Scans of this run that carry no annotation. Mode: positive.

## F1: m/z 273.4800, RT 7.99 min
144.084;12
159.197;23
190.928;10
197.084;16
199.203;11
226.084;11
230.935;19
241.110;10
242.929;12
254.244;61
254.829;11
255.231;100
257.990;13
258.929;11

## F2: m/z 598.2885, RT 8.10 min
287.086;22
380.196;19
481.192;19
521.222;22
535.082;21
538.107;27
551.972;27
552.878;25
563.206;32
578.791;31
579.267;100
580.207;55
581.135;58
582.178;23

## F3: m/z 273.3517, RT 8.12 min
102.058;16
104.072;32
106.045;21
135.116;15
173.049;21
211.032;19
212.227;33
228.938;31
243.053;18
244.185;22
246.031;16
253.141;47
254.215;100
255.273;52

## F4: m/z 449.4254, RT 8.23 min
165.024;9
177.026;7
191.010;26
285.127;35
286.114;7
385.102;6
403.202;10
407.219;7
413.063;10
421.188;18
422.180;8
430.360;7
431.132;100
432.130;27

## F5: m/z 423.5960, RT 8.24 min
265.068;20
282.007;22
283.140;43
287.149;19
295.168;31
331.135;21
340.053;20
353.131;21
381.100;100
387.167;22
404.169;28
405.231;87
406.286;46
407.235;79

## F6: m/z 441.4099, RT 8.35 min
165.161;19
231.086;22
232.087;5
259.087;49
260.143;7
277.106;10
311.099;5
321.231;7
395.218;5
405.203;6
421.338;7
422.304;6
423.284;100
424.248;31

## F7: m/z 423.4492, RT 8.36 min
165.175;53
213.173;12
241.075;18
259.077;64
281.166;12
283.199;15
321.128;12
335.139;14
339.144;11
387.193;22
393.251;14
405.205;100
406.181;26
407.272;19

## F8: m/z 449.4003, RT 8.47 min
163.018;5
191.080;23
283.089;6
284.143;5
285.138;54
286.095;8
297.129;8
302.200;5
304.244;6
403.201;5
421.189;13
430.246;5
431.126;100
432.145;29

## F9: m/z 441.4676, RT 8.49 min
165.166;9
231.142;36
259.088;37
260.100;6
277.109;14
331.156;13
395.299;8
404.332;7
405.261;23
422.260;15
422.735;6
423.249;100
424.228;26
425.293;10

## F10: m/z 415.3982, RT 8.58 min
119.112;100
120.043;6
127.097;9
133.062;10
151.034;4
199.048;4
246.932;4
247.093;3
277.089;9
278.194;3
279.101;6
295.030;25
397.114;9
398.128;5

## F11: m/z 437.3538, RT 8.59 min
159.023;16
193.116;7
281.272;12
303.045;100
304.103;16
322.991;8
355.898;7
393.022;7
407.134;7
408.087;11
417.322;7
418.250;24
419.193;14
420.241;11

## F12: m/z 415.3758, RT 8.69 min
117.138;5
119.142;100
120.138;12
127.093;3
133.101;19
151.060;4
247.048;5
259.057;3
277.016;13
279.021;5
295.049;34
295.993;3
397.175;15
398.187;10

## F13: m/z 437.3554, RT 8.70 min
257.161;14
297.199;73
303.144;100
304.226;14
325.263;17
335.159;25
353.223;65
354.189;17
391.215;24
403.235;14
418.233;23
419.347;53
420.173;14
421.295;15

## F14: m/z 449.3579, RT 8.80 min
163.131;4
191.051;16
203.106;4
283.110;6
284.137;4
285.115;21
286.134;6
297.140;6
403.219;5
413.231;4
421.170;14
429.270;6
431.120;100
432.105;30

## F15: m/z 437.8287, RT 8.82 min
173.076;96
174.102;12
183.113;13
198.070;35
199.101;11
211.070;17
212.113;13
213.170;15
283.202;12
285.117;8
311.203;8
341.169;100
419.258;12
421.273;26

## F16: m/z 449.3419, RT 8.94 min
177.001;5
189.116;4
191.057;17
215.097;4
285.150;29
286.137;8
297.131;7
403.165;6
421.197;31
422.143;8
429.280;9
430.228;8
431.133;100
432.157;38

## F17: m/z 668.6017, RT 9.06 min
482.423;5
573.180;3
591.282;5
606.330;19
607.339;10
608.295;3
624.336;100
625.304;44
626.288;12
650.244;8
651.172;4

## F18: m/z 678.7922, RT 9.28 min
350.123;65
366.150;32
367.142;81
368.162;28
492.131;37
510.106;23
539.181;25
549.145;27
550.185;23
567.120;52
568.121;24
660.269;100
661.268;71
662.326;22

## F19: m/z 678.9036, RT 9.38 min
348.098;33
350.144;66
366.169;27
367.132;69
492.190;40
510.167;30
538.219;34
539.196;41
549.189;23
554.173;30
567.108;43
660.293;100
661.292;50
662.249;51

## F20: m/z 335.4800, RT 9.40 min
151.087;70
199.022;64
236.116;100
241.180;88
249.178;67
253.032;76
276.098;75
281.178;72
297.116;66
299.178;72
316.283;82
317.208;91
318.178;61
319.215;61

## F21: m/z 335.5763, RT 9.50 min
147.120;45
194.911;24
209.097;31
215.139;24
223.012;28
244.072;30
275.210;23
307.108;26
315.968;24
316.219;100
317.171;72
319.148;31
322.928;22
325.068;23

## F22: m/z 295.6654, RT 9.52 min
121.102;5
135.105;7
147.111;4
161.103;5
217.190;4
221.038;4
231.193;4
241.191;8
248.027;8
249.197;9
259.154;11
276.147;17
277.187;100
278.225;11

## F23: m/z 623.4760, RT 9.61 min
277.203;13
369.073;22
423.215;100
424.190;14
441.177;16
477.205;62
478.269;11
495.222;53
496.214;19
551.147;98
569.190;55
570.181;19
605.238;12
606.287;15

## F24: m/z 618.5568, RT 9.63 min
201.174;5
401.181;16
402.184;4
499.265;3
529.189;21
530.170;6
583.248;5
584.090;4
600.367;3
601.190;100
601.883;2
602.253;25
603.251;4

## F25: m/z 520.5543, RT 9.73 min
184.039;31
185.037;3
501.237;4
502.299;100
503.264;34
504.246;9

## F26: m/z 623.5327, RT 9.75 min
423.182;57
495.270;32
547.180;29
551.145;30
569.197;28
575.984;27
586.203;35
587.311;49
588.271;31
604.307;76
605.310;100
605.805;27
606.103;30
607.164;35

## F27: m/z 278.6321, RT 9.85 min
123.129;37
135.121;24
137.146;50
149.143;30
161.123;30
163.159;42
173.148;45
177.148;43
187.131;32
195.139;25
209.123;40
223.192;26
243.191;100
261.174;83

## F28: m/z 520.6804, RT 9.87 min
184.062;30
333.154;10
335.166;12
405.303;16
407.174;11
409.242;16
433.142;16
462.354;13
483.396;12
485.358;11
501.320;39
502.268;74
503.317;100
504.214;31

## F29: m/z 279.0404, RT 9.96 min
107.148;20
119.120;22
135.178;46
149.127;56
161.144;34
163.157;44
173.112;28
175.190;44
207.127;21
221.119;32
231.181;46
241.175;69
243.170;24
259.171;100

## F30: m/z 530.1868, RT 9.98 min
427.188;100
428.192;27
438.188;43
439.127;16
452.193;28
453.177;60
454.168;14
458.087;28
483.121;41
484.270;15
511.272;59
512.354;28
513.397;14
528.159;22

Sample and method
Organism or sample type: Fungi
Acquired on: amaZon X
Preparation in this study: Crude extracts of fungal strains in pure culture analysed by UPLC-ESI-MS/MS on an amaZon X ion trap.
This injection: method: UPLC-ESI-MS/MS, amaZon X; material: crude extract of pure fungal culture; setting: root endosphere isolate
Title: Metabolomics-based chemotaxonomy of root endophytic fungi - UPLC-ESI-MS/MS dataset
